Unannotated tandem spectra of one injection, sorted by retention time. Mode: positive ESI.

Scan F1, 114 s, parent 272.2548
mass: 57.073 86.062 100.076 102.120 131.086 212.228 219.135 219.213 237.212 237.225 254.248 255.104 255.120 255.234
Intensity: 47 130 146 32 48 61 46 46 32 32 1000 33 33 125

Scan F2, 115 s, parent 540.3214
mass: 104.108 203.010 238.871 262.077 473.250 540.322
Intensity: 165 49 72 56 76 1000

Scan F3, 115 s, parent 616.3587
mass: 100.113 104.105 119.086 203.003 262.076 451.211 451.226 453.195 453.229 474.269 475.265 491.212 517.242 534.341 554.323 556.293 556.349 616.358
Intensity: 21 7 42 31 36 9 19 37 28 38 19 19 130 108 31 157 31 1000

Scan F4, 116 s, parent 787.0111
mass: 473.265 532.337 533.345 787.006
Intensity: 300 1000 53 195

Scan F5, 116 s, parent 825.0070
mass: 104.109 473.249 473.272 532.339 533.327 613.224 618.193 794.992 795.497 825.000
Intensity: 178 63 255 1000 124 66 50 875 353 670

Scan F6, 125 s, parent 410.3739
mass: 59.063 88.111 101.056 132.139 149.023 171.129 221.108 352.235 375.207 393.202 393.294 393.326 410.377
Intensity: 344 12 45 53 28 26 29 25 25 26 52 85 1000

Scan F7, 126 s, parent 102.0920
mass: 60.047 60.083 102.092
Intensity: 1000 113 651

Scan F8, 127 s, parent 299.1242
mass: 57.072 96.951 130.936 153.015 187.001 216.947 238.971 239.018 243.061 243.102 299.125
Intensity: 101 154 762 74 1000 98 124 129 330 47 579

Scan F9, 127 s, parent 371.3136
mass: 59.065 71.092 100.113 101.062 129.059 133.099 147.064 195.088 241.192 250.969 259.207 267.008 355.088 371.319
Intensity: 440 52 123 309 1000 213 223 286 191 389 99 903 116 986

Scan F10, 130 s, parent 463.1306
mass: 73.048 147.064 149.043 207.024 207.034 223.064 241.070 281.050 297.083 298.933 340.873 340.894 341.025 342.021 342.977 355.069 366.861 371.096 371.117 376.216 380.966 402.832 429.081 430.086 445.124 446.121 446.143 463.129
Intensity: 84 142 179 113 366 460 91 1000 506 135 108 108 181 561 109 396 75 113 132 76 115 78 203 162 248 578 103 126

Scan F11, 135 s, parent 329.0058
mass: 80.976 98.985 100.074 174.992 176.989 250.995 251.009 252.994 329.004
Intensity: 40 1000 43 389 149 97 90 295 836

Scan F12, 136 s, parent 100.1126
mass: 53.042 55.057 58.068 83.087 100.113
Intensity: 43 1000 39 843 968

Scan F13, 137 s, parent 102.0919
mass: 60.047 60.083 102.092
Intensity: 1000 101 715

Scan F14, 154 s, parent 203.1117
mass: 60.049 82.999 101.010 101.950 102.093 102.952 111.004 128.955 143.056 161.067 161.093 161.971 186.112 203.112
Intensity: 38 1000 604 238 207 38 46 56 823 63 142 71 68 354

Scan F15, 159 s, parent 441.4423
mass: 88.078 88.113 89.879 98.978 102.130 172.939 172.945 214.993 216.984 261.006 320.205 320.978 321.119 321.205 321.231 323.226 354.213 354.332 380.242 380.270 380.944 381.248 383.295 383.309 405.353 424.254 424.391 441.443
Intensity: 116 856 33 44 53 46 58 39 58 107 47 32 79 134 245 48 75 100 52 34 52 654 129 52 53 54 54 1000

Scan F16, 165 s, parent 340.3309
mass: 59.063 98.987 102.127 131.088 158.999 159.995 196.978 211.104 220.094 239.145 247.237 280.067 282.278 305.130 305.251 323.175 323.198 323.230 323.256 340.330
Intensity: 1000 35 51 38 56 33 47 43 33 52 35 31 228 59 130 70 50 33 40 443

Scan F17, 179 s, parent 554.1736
mass: 207.032 223.063 266.999 281.050 297.083 341.016 355.070 371.101 519.136 537.149 554.175
Intensity: 118 249 219 229 65 31 735 1000 55 82 259

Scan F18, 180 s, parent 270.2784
mass: 55.060 57.073 67.056 71.051 81.068 95.088 99.078 102.096 109.105 111.082 127.090 133.102 143.084 151.112 155.071 169.061 171.151 175.147 197.140 198.170 228.199 253.120 253.140 253.175 270.277
Intensity: 17 34 55 34 109 87 107 41 14 14 45 119 32 33 72 35 35 59 75 94 297 43 85 128 1000

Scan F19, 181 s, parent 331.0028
mass: 80.978 91.057 92.057 98.985 100.986 149.019 150.025 174.991 176.084 176.989 176.999 253.000 270.965 286.992 314.159 331.002
Intensity: 71 274 133 1000 80 113 146 245 105 150 79 337 98 168 70 469

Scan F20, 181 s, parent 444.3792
mass: 59.063 88.114 89.062 139.110 309.214 310.206 315.183 384.258 427.297 444.380
Intensity: 319 38 11 21 119 117 134 80 274 1000

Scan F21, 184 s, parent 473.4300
mass: 88.076 88.113 222.953 473.428
Intensity: 63 978 36 1000

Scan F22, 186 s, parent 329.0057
mass: 98.985 100.985 174.991 176.989 246.999 251.001 253.000 269.097 329.005
Intensity: 854 41 542 227 29 248 410 30 1000

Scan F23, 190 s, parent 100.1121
mass: 53.041 55.057 83.088 100.114
Intensity: 37 976 787 1000

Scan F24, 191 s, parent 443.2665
mass: 309.210 383.245 443.270
Intensity: 1000 105 900

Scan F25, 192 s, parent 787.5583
mass: 309.209 383.246 401.261 443.268 635.493 653.498 695.512 727.536 787.556
Intensity: 263 98 54 884 75 73 30 385 1000

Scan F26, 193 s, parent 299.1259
mass: 96.955 130.936 134.999 187.000 243.059 243.080 299.124
Intensity: 89 673 79 1000 316 70 657

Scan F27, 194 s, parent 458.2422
mass: 113.953 145.980 206.003 322.159 322.181 324.185 327.290 327.314 398.218 398.318 440.225 440.252 440.267 458.240
Intensity: 66 56 217 62 41 854 359 104 200 46 39 65 48 1000

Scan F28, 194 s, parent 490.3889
mass: 83.086 100.113 149.022 391.281 430.298 490.383
Intensity: 59 618 50 41 80 1000

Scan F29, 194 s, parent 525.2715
mass: 213.004 391.216 465.249 525.267
Intensity: 68 203 1000 348

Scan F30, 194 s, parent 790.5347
mass: 309.209 383.246 444.274 446.241 635.482 653.492 727.531 727.558 790.534
Intensity: 160 50 18 593 20 28 35 19 1000

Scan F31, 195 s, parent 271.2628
mass: 55.057 71.052 83.087 85.102 88.115 99.052 125.072 127.091 127.954 128.086 134.099 167.037 169.966 170.107 211.042 211.062 211.109 225.225 229.160 253.225 254.145 254.173
Intensity: 113 193 70 71 72 76 171 690 86 87 266 296 349 872 111 555 1000 230 347 487 244 853

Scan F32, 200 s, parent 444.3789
mass: 57.074 59.063 121.060 133.084 175.916 185.111 209.111 217.966 309.210 310.198 310.217 315.168 315.184 315.214 324.227 345.178 384.242 399.229 409.270 427.303 427.360 444.381
Intensity: 13 387 19 13 47 54 58 21 35 20 103 56 78 20 31 42 140 46 69 233 85 1000

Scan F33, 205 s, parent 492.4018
mass: 60.083 100.112 101.114 102.128 251.045 307.109 363.173 391.290 419.233 475.293 492.401
Intensity: 31 47 32 1000 104 188 383 55 268 422 483

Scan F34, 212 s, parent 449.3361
mass: 59.063 449.339
Intensity: 777 1000

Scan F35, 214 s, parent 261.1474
mass: 54.988 98.977 99.011 99.979 99.989 113.062 139.002 140.000 140.963 140.984 141.008 141.041 158.999 159.036 159.998 160.034 200.061 201.021 201.056 201.097 219.976 220.095 226.153
Intensity: 65 1000 64 194 87 42 41 241 142 41 222 260 107 157 170 239 106 127 92 130 44 44 67

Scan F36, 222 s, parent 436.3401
mass: 113.139 149.023 167.033 169.907 213.934 261.149 271.971 279.156 332.038 376.199 391.281 419.318 436.343
Intensity: 41 849 125 54 59 69 100 109 33 74 929 64 1000

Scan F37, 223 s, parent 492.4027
mass: 100.113 102.129 149.023 251.044 307.108 363.171 391.285 419.234 475.297 492.403
Intensity: 42 1000 49 40 76 182 34 105 205 565

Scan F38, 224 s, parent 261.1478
mass: 54.987 54.999 98.974 98.986 99.981 140.000 140.963 141.013 141.028 141.041 158.995 159.045 160.003 160.032 160.039 200.967 201.062 219.150 261.148
Intensity: 214 36 1000 264 458 334 57 57 172 286 820 486 244 183 457 68 342 71 234

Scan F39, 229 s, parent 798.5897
mass: 149.023 167.033 261.149 279.159 391.283 798.585
Intensity: 222 68 38 85 1000 108

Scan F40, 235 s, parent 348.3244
mass: 69.074 86.096 98.985 107.083 112.075 113.060 139.004 174.991 176.989 183.991 201.112 205.019 228.041 239.250 241.092 245.222 252.994 253.132 254.989 265.199 313.242 313.269 331.002 331.178 331.235 331.284 331.318 348.325
Intensity: 59 27 209 20 69 205 29 73 77 67 99 21 22 23 53 31 92 23 102 24 43 126 458 36 112 47 58 1000

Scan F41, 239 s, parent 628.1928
mass: 207.031 223.063 241.075 266.999 281.051 297.084 341.018 355.070 371.098 429.090 445.120 593.157 611.167 628.194
Intensity: 68 228 33 182 175 67 153 858 1000 147 244 81 48 557

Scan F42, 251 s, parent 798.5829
mass: 149.023 167.034 261.150 279.159 391.284 408.311 798.587
Intensity: 229 78 45 98 1000 39 143

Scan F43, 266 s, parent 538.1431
mass: 207.031 223.063 281.051 297.083 299.061 415.032 503.105 521.116 538.146
Intensity: 598 1000 921 86 174 35 60 403 355

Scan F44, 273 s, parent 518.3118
mass: 180.977 360.323 458.295 518.312
Intensity: 175 990 144 1000

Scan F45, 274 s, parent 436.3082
mass: 98.981 149.023 149.043 167.034 261.143 275.169 374.274 376.289 391.286 419.307 419.331 436.311
Intensity: 18 104 27 20 29 37 51 560 157 27 18 1000

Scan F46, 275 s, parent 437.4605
mass: 83.087 88.113 100.113 149.022 375.275 377.291 377.321 392.289 420.314
Intensity: 97 74 1000 76 68 295 55 65 33

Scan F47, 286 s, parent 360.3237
mass: 88.112 105.034 163.075 214.951 214.976 240.008 240.989 325.199 343.100 343.150 343.334 360.322
Intensity: 13 110 438 17 19 18 13 26 92 100 16 1000

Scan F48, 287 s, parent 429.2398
mass: 73.050 88.115 102.128 176.968 200.967 215.022 236.975 249.021 262.943 281.021 281.056 290.886 306.899 308.919 308.956 324.942 325.004 325.059 341.012 367.030 368.924 368.991 369.018 369.050 383.302 383.338 385.051 429.240
Intensity: 13 32 12 15 48 17 12 6 25 6 13 13 13 20 40 14 21 14 84 29 22 146 15 15 60 7 7 1000

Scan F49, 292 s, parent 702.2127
mass: 207.032 223.063 266.998 281.051 297.082 315.092 341.018 355.070 371.101 429.089 445.120 503.108 519.138 651.144 667.176 685.188 702.214
Intensity: 49 138 128 176 83 26 268 578 529 412 379 19 33 19 122 19 1000

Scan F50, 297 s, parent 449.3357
mass: 59.063 326.986 350.342 449.336
Intensity: 615 25 65 1000

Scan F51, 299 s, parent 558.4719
mass: 88.113 100.106 175.130 397.279 498.332 523.403 523.434 541.393 558.471
Intensity: 641 25 41 61 27 84 46 196 1000

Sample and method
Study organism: Homo sapiens
Data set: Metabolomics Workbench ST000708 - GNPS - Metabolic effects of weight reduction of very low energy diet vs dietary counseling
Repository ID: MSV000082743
